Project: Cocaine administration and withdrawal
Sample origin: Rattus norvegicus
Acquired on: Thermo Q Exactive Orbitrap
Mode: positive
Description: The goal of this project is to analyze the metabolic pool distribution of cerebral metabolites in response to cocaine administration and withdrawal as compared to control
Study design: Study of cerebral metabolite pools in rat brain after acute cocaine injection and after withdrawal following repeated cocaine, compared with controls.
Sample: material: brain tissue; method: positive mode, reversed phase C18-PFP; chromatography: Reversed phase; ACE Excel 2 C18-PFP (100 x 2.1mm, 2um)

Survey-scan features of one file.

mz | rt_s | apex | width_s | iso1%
891.4 | 269 | 3.9e4 | 2 | 50
470.7 | 269 | 3.8e4 | 2 | -
284.0 | 269 | 3.7e4 | 3 | -
511.8 | 269 | 3.6e4 | 3 | -
514.2 | 269 | 3.3e4 | 2 | -
824.1 | 269 | 3.2e4 | 3 | -
775.4 | 269 | 3.1e4 | 3 | -
699.2 | 269 | 1.3e5 | 1 | -
876.9 | 269 | 1.1e5 | 3 | -
797.9 | 269 | 9.9e4 | 2 | 31
871.6 | 269 | 9.6e4 | 2 | -
883.4 | 269 | 8.3e4 | 2 | 55
870.9 | 269 | 6.2e4 | 4 | -
524.6 | 269 | 5.8e4 | 2 | -
255.2 | 269 | 5.4e4 | 3 | -
810.9 | 269 | 5.2e4 | 3 | 40
525.4 | 269 | 5.2e4 | 3 | -
812.8 | 269 | 4.7e4 | 3 | 32
815.6 | 269 | 4.7e4 | 2 | 63
818.6 | 269 | 4.4e4 | 2 | -
254.4 | 269 | 3.0e4 | 6 | -
825.0 | 269 | 2.9e4 | 1 | -
210.2 | 270 | 1.5e5 | 2 | -
803.7 | 270 | 1.1e5 | 3 | 40
449.4 | 270 | 9.2e4 | 2 | 43
231.2 | 270 | 5.8e4 | 2 | -
536.7 | 270 | 4.9e4 | 2 | -
516.1 | 270 | 4.9e4 | 2 | -
535.6 | 270 | 4.7e4 | 4 | -
880.8 | 270 | 3.4e4 | 3 | -
389.3 | 270 | 3.3e4 | 4 | -
232.3 | 270 | 3.3e4 | 4 | -
715.5 | 270 | 3.0e4 | 2 | -
134.2 | 270 | 2.9e4 | 3 | -
702.9 | 270 | 2.9e4 | 2 | -
701.3 | 270 | 2.9e4 | 2 | -
540.2 | 270 | 1.3e5 | 2 | 42
713.9 | 270 | 6.9e4 | 2 | -
433.7 | 270 | 5.8e4 | 3 | -
340.1 | 270 | 3.0e4 | 2 | -
